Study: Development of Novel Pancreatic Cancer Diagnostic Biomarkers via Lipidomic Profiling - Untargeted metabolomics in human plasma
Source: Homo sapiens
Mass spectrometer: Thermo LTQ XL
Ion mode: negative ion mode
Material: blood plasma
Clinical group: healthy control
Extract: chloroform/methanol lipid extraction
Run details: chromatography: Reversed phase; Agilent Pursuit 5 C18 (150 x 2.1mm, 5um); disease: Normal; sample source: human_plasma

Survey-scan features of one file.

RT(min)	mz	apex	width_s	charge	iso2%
0.03	91.0	1.8e5	5	-	-
0.08	166.9	3.3e4	16	-	-
0.55	91.0	1.9e5	5	-	-
0.62	187.1	3.4e4	3	-	-
0.86	91.0	2.0e5	8	-	-
1.03	187.1	5.0e4	24	-	-
1.09	187.1	4.8e4	6	-	-
1.12	201.1	3.6e4	9	-	-
1.21	187.1	3.8e4	4	-	-
1.29	187.1	5.5e4	7	-	-
1.37	187.1	4.6e4	3	-	-
1.44	154.9	2.2e5	3	-	-
1.45	160.8	7.1e5	5	-	-
1.45	162.8	6.8e5	5	-	-
1.45	197.8	3.7e5	4	-	-
1.45	195.8	2.9e5	4	-	-
1.45	164.8	2.2e5	4	-	-
1.45	199.8	1.8e5	3	-	-
1.45	138.9	1.8e5	3	-	-
1.45	156.9	1.5e5	3	-	-
1.48	150.9	1.4e6	5	-	-
1.48	152.9	1.3e6	6	-	-
1.48	154.9	4.3e5	4	-	-
1.49	94.9	1.4e6	9	-	-
1.49	268.8	1.0e6	5	-	-
1.49	210.8	8.3e5	6	-	-
1.49	266.8	6.6e5	5	-	-
1.49	208.8	6.2e5	6	-	-
1.49	270.8	6.2e5	4	-	-
1.49	212.8	3.9e5	4	-	-
1.50	92.9	1.1e6	11	-	-
1.51	215.0	2.9e6	18	-	-
1.52	278.8	2.9e5	6	-	-
1.53	217.0	9.5e5	18	-	-
1.53	220.9	3.8e5	9	-	-
1.54	218.9	4.0e5	9	-	-
1.55	276.8	2.6e5	4	-	-
1.59	103.0	1.7e6	14	-	-
1.61	230.9	2.9e5	9	-	-
1.62	105.0	5.9e5	14	-	-
1.62	170.9	5.4e5	12	-	-
1.62	228.9	4.4e5	12	-	-
1.63	296.9	2.5e5	5	-	-
1.63	306.9	2.4e5	5	-	-
1.66	238.9	5.2e5	9	-	-
1.66	113.0	2.8e6	9	-	-
1.66	225.1	1.3e6	14	-	-
1.66	181.0	5.7e5	8	-	-
1.66	249.0	4.4e5	6	-	-
1.66	209.1	4.4e5	12	-	-
1.67	179.1	1.6e6	14	-	-
1.70	157.0	2.1e5	4	-	-
1.70	199.0	2.1e5	7	-	-
1.74	147.0	2.1e5	4	-	-
1.74	89.0	1.8e5	6	-	-
1.74	103.0	4.1e5	10	-	-
1.74	218.9	1.6e5	2	-	-
1.75	167.0	2.8e5	9	-	-
1.80	152.9	5.0e5	24	-	-
1.80	210.8	2.9e5	17	-	-
1.80	268.9	2.8e5	13	-	-
1.80	270.8	1.8e5	7	-	-
1.80	266.8	1.7e5	6	-	-
1.81	150.9	5.1e5	24	-	-
1.81	154.9	1.3e5	3	-	-
1.81	108.9	1.3e5	3	-	-
1.85	367.2	1.8e6	3	1	-
1.85	162.8	1.2e6	44	-	-
1.85	160.8	1.2e6	50	-	-
1.85	197.8	6.2e5	49	-	-
1.85	195.8	4.8e5	49	-	-
1.85	164.8	3.8e5	46	-	-
1.85	91.0	3.2e5	14	-	-
1.85	199.8	2.9e5	48	-	-
1.85	129.1	6.4e5	5	-	-
1.95	369.2	7.7e5	11	1	-
2.12	154.9	1.1e5	7	-	-
2.25	413.2	2.8e5	17	-	-
2.25	344.0	2.3e5	86	-	-
2.36	410.2	3.9e6	17	1	-
2.36	420.2	3.8e6	12	1	-
2.36	412.2	1.3e6	16	-	-
2.36	374.2	5.2e5	12	-	-
2.38	239.1	2.4e5	10	-	-
2.38	91.0	2.3e5	28	-	-
2.48	154.9	1.0e5	39	-	-
2.58	369.2	9.4e4	8	-	-
2.73	236.1	8.5e4	4	-	-
2.75	293.2	1.9e6	10	1	-
2.75	329.2	8.4e5	10	1	28
2.75	191.1	4.0e5	9	-	-
2.75	91.0	2.1e5	8	-	-
2.75	351.1	2.1e5	9	-	-
2.75	239.1	1.9e5	8	-	-
2.84	164.9	1.3e5	61	-	-
2.84	233.9	9.0e4	19	-	-
2.84	105.0	8.7e4	52	-	-
2.84	369.2	7.4e4	13	-	-
2.98	213.0	7.7e4	15	-	-
2.98	187.1	7.7e4	9	-	-
3.04	255.8	1.3e5	39	-	-
3.12	219.8	1.8e5	44	-	-
3.12	257.8	1.4e5	38	-	-
3.13	213.0	7.7e4	33	-	-
3.13	267.1	7.5e4	4	-	-
3.14	448.3	2.0e5	7	-	-
3.24	481.3	1.5e5	6	-	-
3.24	221.8	1.2e5	39	-	-
3.27	265.1	2.1e5	8	-	-
3.39	233.2	1.8e5	8	-	-
3.40	187.1	6.3e4	29	-	-
3.40	201.1	6.1e4	26	-	-
3.44	113.0	5.5e5	99	-	-
3.44	175.0	1.4e5	57	-	-
3.44	181.0	8.5e4	39	-	-
3.44	169.0	4.2e4	3	-	-
3.48	215.2	1.2e5	13	-	-
3.49	479.3	5.3e4	3	-	-
3.50	239.2	6.7e4	4	-	-
3.53	321.2	9.9e4	7	-	-
3.53	169.0	3.8e4	6	-	-
3.54	311.2	1.6e5	12	-	-
3.59	475.3	1.7e5	6	-	-
3.62	239.1	6.2e5	7	1	-
3.74	91.0	9.3e4	13	-	-
3.75	391.3	5.9e6	6	1	3
3.75	427.3	2.3e6	6	1	-
3.75	429.3	7.2e5	6	1	-
3.75	454.3	2.7e5	7	-	-
3.75	449.3	2.2e5	7	-	-
3.75	459.3	2.1e5	8	-	-
3.80	325.2	2.1e5	10	-	-
3.80	293.2	2.1e5	5	-	-
3.83	229.2	1.2e5	80	-	-
3.84	241.2	2.2e5	6	-	-
3.86	105.0	4.8e4	17	-	-
3.87	269.2	3.8e4	5	-	-
3.88	250.1	8.0e5	6	1	-
3.88	213.0	4.1e4	9	-	-
3.92	311.2	8.1e4	7	-	-
3.98	313.1	3.7e5	5	-	-
3.98	323.2	3.2e5	5	-	-
3.98	339.2	2.0e5	10	-	-
3.98	315.1	1.3e5	5	-	-
3.98	277.2	9.4e4	4	-	-
4.00	297.2	1.7e5	8	-	-
4.00	267.2	5.5e4	3	-	-
4.01	181.0	9.1e4	21	-	-
4.01	187.1	7.1e4	15	-	-
4.01	299.2	5.1e4	6	-	-
4.02	255.2	4.3e4	3	-	-
4.09	321.2	6.8e4	6	-	-
4.09	213.0	4.1e4	7	-	-
4.12	243.2	1.8e5	38	-	-
4.13	159.1	3.8e4	3	-	-
4.17	586.3	2.8e5	6	1	-
4.17	512.3	2.1e5	6	-	-
4.17	498.3	1.4e5	4	-	-
4.21	473.3	1.5e6	5	1	4
4.21	257.2	2.0e5	48	-	-
4.21	562.3	5.9e4	2	-	-
4.22	181.0	6.2e4	4	-	-
4.22	175.0	5.3e4	3	-	-
4.28	378.2	7.7e4	4	-	-
4.28	528.3	7.1e4	4	-	-
4.29	538.3	4.2e5	5	1	-
4.29	269.2	1.3e5	9	-	-
4.33	565.3	6.3e4	2	-	-
4.35	271.2	2.4e5	39	-	-
4.35	283.2	6.1e4	20	-	-
4.36	299.3	2.6e5	29	-	-
4.37	249.1	2.8e5	5	-	-
4.37	612.3	2.4e5	5	-	-
4.37	173.1	1.3e5	58	-	-
4.37	525.3	9.6e4	3	-	-
4.37	187.1	8.7e4	31	-	-
4.37	201.1	7.2e4	50	-	-
4.40	524.3	3.6e5	5	-	-
4.40	588.3	2.9e5	5	1	-
4.41	500.3	2.5e5	5	-	-
4.44	295.2	1.1e5	4	-	-
4.45	564.3	1.2e6	6	1	-
4.46	476.3	3.7e5	4	1	-
4.46	554.3	1.1e5	5	-	-
4.47	285.2	2.9e5	28	-	-
4.51	379.2	1.7e5	4	-	-
4.51	369.2	9.2e4	2	-	-
4.55	215.2	6.5e4	8	-	-
4.61	590.3	8.6e4	3	-	-
4.62	566.3	1.0e5	4	-	-
4.65	541.3	8.3e5	7	1	-
4.68	540.3	3.0e6	7	-	-
4.68	452.3	2.2e5	5	1	-
4.68	480.3	4.5e4	4	-	-
4.69	530.3	1.5e5	8	-	-
4.71	339.2	1.5e5	4	-	-
4.74	297.2	3.3e5	5	-	-
4.75	478.3	1.6e5	4	-	-
4.76	566.3	9.3e5	5	1	-
4.76	556.3	7.7e4	4	-	-
